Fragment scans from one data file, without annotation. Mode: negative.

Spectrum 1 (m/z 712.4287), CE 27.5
59.014[6]
61.988[100]

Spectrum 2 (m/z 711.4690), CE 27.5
59.014[89]
61.988[27]
277.217[100]
278.220[12]
279.233[8]

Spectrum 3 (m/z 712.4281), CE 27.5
59.014[5]
61.988[100]

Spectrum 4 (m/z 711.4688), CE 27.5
59.014[100]
61.988[14]
277.217[17]

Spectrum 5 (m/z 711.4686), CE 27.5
59.014[100]
61.988[5]
279.233[15]

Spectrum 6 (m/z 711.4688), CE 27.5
59.014[100]
61.988[13]
277.217[38]
278.220[4]

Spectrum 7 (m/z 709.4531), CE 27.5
59.014[100]
277.217[13]

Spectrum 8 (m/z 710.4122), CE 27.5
61.988[100]

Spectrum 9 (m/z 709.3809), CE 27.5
59.014[4]
61.988[100]
88.988[4]
96.960[9]
172.053[48]
185.061[12]
233.085[54]
234.089[5]
501.320[5]
528.309[4]
546.317[4]
547.327[31]
548.331[6]
709.381[83]

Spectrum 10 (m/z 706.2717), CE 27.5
61.988[100]
643.276[6]

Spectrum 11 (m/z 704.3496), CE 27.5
61.988[100]

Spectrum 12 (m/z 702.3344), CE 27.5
61.988[100]

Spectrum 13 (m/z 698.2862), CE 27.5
59.014[6]
61.988[100]

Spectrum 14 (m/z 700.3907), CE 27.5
61.988[100]

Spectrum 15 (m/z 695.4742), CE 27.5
59.014[100]
61.988[3]
277.217[6]

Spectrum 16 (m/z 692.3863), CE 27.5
61.988[100]

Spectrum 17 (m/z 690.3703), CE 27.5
61.988[100]

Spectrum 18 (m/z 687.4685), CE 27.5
59.014[100]
255.233[14]

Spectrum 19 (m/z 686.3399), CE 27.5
61.988[100]

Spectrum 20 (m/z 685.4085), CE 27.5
53.080[23]
61.988[100]
80.932[22]
279.228[45]
548.183[26]

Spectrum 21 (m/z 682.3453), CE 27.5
61.988[100]

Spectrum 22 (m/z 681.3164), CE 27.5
61.988[12]
96.960[17]
233.085[100]
234.089[6]

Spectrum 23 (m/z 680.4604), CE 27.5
61.988[100]

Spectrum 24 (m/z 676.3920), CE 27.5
61.988[100]

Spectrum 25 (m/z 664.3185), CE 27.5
61.988[100]

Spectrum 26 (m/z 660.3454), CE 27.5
61.988[100]
375.275[6]

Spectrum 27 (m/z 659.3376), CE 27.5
61.988[100]
109.030[4]
137.025[4]
215.071[4]
289.072[6]
301.072[9]
566.331[37]
567.334[6]

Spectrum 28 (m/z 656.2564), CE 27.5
61.988[100]

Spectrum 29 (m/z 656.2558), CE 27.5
61.988[100]

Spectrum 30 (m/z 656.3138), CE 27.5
61.988[100]
371.244[8]

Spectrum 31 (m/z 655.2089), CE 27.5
108.022[55]
109.030[16]
152.012[50]
153.019[20]
315.072[100]
316.076[7]

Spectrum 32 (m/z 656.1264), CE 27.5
61.988[59]
135.045[18]
151.004[10]
161.024[14]
179.035[11]
255.030[21]
271.025[27]
284.032[10]
285.040[32]
300.027[48]
301.035[31]
447.093[15]
593.130[100]
594.133[17]

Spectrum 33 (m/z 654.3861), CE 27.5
59.014[4]
61.988[100]
78.959[50]

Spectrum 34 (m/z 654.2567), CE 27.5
61.988[100]

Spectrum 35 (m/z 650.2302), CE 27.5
61.988[100]

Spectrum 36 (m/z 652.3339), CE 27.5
61.988[100]

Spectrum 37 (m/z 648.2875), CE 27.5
61.988[100]

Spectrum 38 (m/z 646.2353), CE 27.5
61.988[100]

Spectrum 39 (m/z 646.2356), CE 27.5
61.988[100]

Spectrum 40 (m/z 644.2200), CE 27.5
61.988[100]

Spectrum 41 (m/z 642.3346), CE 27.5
61.988[100]
357.264[3]

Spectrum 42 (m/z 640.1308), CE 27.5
61.988[100]
227.035[4]
229.051[7]
255.030[6]
257.045[4]
284.033[8]
285.040[62]
286.043[5]
577.135[24]
578.138[4]

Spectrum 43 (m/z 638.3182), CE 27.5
61.988[100]

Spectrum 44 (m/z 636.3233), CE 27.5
61.988[100]

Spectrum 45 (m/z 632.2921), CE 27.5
61.988[100]

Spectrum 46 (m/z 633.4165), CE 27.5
59.014[5]
61.988[16]
233.155[100]
234.159[9]

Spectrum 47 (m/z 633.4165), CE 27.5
59.014[5]
61.988[16]
233.155[100]
234.159[9]

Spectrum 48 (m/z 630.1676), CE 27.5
61.988[100]

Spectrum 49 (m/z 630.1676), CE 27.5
61.988[100]

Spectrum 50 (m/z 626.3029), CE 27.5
61.988[100]

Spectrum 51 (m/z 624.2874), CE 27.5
61.988[100]

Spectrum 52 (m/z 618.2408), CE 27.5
61.988[100]

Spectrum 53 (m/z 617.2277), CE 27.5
61.988[8]
99.926[11]
116.929[100]
117.020[4]
117.929[4]

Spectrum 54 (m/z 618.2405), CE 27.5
61.988[100]
96.960[4]

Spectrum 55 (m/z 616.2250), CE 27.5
61.988[100]

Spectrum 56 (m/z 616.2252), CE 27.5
61.988[100]

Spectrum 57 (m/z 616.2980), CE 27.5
61.988[100]

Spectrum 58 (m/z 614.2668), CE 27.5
61.988[100]

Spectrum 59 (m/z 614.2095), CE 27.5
61.988[100]

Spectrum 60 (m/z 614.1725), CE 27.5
61.988[100]
243.066[11]

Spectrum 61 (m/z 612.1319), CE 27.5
61.988[100]

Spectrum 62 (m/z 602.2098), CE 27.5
61.988[100]

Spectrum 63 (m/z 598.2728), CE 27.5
61.988[100]

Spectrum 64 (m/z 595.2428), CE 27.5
61.988[6]
99.926[12]
116.929[100]
117.019[7]
117.929[3]

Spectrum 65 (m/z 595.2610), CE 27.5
59.014[4]
60.993[15]
61.988[28]
88.988[100]
89.024[8]
162.057[4]
190.027[3]
373.259[3]
595.263[6]

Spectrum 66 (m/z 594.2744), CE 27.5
61.988[100]

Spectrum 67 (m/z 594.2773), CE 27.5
61.988[100]

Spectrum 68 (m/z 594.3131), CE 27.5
61.988[100]

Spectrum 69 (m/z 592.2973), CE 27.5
61.988[100]

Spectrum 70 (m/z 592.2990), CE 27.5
59.014[4]
61.988[100]

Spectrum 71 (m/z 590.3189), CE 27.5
61.988[100]

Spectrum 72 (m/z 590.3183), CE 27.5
61.988[100]

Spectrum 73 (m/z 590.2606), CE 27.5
61.988[100]

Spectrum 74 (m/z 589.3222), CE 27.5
61.988[4]
75.009[100]

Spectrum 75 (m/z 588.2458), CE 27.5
59.014[3]
61.988[100]

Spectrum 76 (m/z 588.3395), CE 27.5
59.014[4]
61.988[100]

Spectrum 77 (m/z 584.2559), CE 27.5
61.988[100]

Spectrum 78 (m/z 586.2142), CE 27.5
61.988[100]

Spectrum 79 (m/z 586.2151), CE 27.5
61.988[100]

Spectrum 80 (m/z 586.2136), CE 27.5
61.988[100]

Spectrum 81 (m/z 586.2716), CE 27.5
61.988[100]

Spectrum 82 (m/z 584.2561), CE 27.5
61.988[100]

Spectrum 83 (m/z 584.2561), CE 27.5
61.988[100]

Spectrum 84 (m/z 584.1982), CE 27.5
61.988[100]

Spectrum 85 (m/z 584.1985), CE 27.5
61.988[100]

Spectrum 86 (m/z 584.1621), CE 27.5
61.988[100]

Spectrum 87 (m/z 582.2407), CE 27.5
61.988[100]

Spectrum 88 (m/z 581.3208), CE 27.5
61.988[100]

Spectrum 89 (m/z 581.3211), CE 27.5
61.988[100]

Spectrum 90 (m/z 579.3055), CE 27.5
61.988[100]

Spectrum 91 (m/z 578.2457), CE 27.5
61.988[100]

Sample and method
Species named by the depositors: Laurus nobilis
Instrument: Q Exactive
Title: Reference metabolome of Laurus nobilis, several tissues, redundant spectra removed
